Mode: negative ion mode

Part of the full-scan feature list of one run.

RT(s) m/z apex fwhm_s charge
609 272.793 1.3e1 6 -
609 585.193 1.0e1 5 -
609 722.371 3.9e1 28 -
609 183.020 1.2e1 6 -
610 287.782 1.0e1 5 -
610 397.135 1.0e1 5 -
611 144.925 4.3e1 16 -
611 101.932 1.3e1 4 -
611 249.191 3.4e1 5 -
611 146.940 2.3e1 8 -
611 459.221 1.1e1 6 -
612 531.283 5.4e1 11 -
612 117.930 3.8e1 26 -
612 183.015 1.4e1 4 -
612 125.871 9.9e0 4 -
612 330.987 7.1e0 4 -
613 253.099 1.1e1 6 -
613 173.935 7.1e0 4 -
614 249.188 4.4e1 3 -
614 774.266 1.3e1 5 -
615 532.287 1.8e1 3 -
615 162.988 1.6e1 17 -
615 175.882 7.9e0 3 -
616 677.366 1.8e1 8 -
616 113.928 6.4e0 9 -
616 199.858 1.7e1 5 -
617 114.937 2.2e1 11 -
617 101.938 1.2e1 3 -
618 137.010 3.7e1 14 -
618 123.907 6.5e0 7 -
618 249.191 3.9e1 4 -
621 532.295 1.4e1 3 -
621 721.376 7.5e1 6 -
622 178.983 1.0e1 7 -
622 137.013 3.6e1 15 -
622 103.923 2.1e1 27 -
623 134.991 1.1e1 7 -
623 118.931 1.7e1 4 -
623 128.926 9.1e0 4 -
624 774.281 1.8e1 4 -
625 206.976 2.6e1 9 -
625 134.897 2.2e1 19 -
625 103.926 1.9e1 4 -
625 187.855 1.8e1 4 -
626 146.941 2.1e1 5 -
626 723.366 1.3e1 6 -
626 145.936 2.3e1 5 -
626 172.871 1.6e1 5 -
627 676.370 6.1e1 13 -
627 162.982 2.2e1 4 -
627 183.858 7.1e0 7 -
627 118.935 1.9e1 6 -
628 134.992 1.1e1 3 -
628 469.770 6.3e0 4 -
629 114.939 1.8e1 10 -
629 172.865 1.4e1 7 -
629 103.920 1.3e1 3 -
629 146.940 2.3e1 7 -
630 110.946 8.1e0 2 -
631 114.935 2.7e1 4 -
631 101.942 1.5e1 6 -
631 126.934 1.0e1 10 -
631 112.989 1.3e1 10 -
632 145.931 2.5e1 7 -
632 162.988 1.4e1 13 -
632 206.978 2.9e1 4 -
632 187.859 1.2e1 3 -
633 103.922 1.9e1 14 -
633 174.872 1.9e1 4 -
633 287.786 1.5e1 3 -
633 183.012 9.1e0 4 -
634 199.860 2.3e1 6 -
634 135.897 7.1e0 3 -
635 676.357 3.7e1 4 -
635 134.897 2.3e1 15 -
635 117.931 4.7e1 25 -
635 114.942 2.0e1 10 -
635 200.862 1.6e1 8 -
635 113.934 7.1e0 4 -
636 137.011 3.4e1 11 -
636 145.926 1.3e1 4 -
636 136.897 9.2e0 9 -
637 125.932 3.5e1 26 -
637 418.974 2.5e1 8 -
637 173.874 2.3e1 5 -
637 176.861 9.1e0 5 -
638 172.869 1.5e1 12 -
638 217.875 1.3e1 5 -
640 118.995 1.1e1 6 -
640 144.927 4.2e1 29 -
640 114.938 2.2e1 11 -
640 104.930 7.1e0 5 -
641 137.013 2.9e1 6 -
641 146.943 2.4e1 15 -
642 262.856 1.2e1 5 -
642 200.865 1.2e1 3 -
642 134.991 1.0e1 7 -
643 162.984 1.4e1 5 -
643 173.874 2.0e1 9 -
644 173.937 9.1e0 6 -
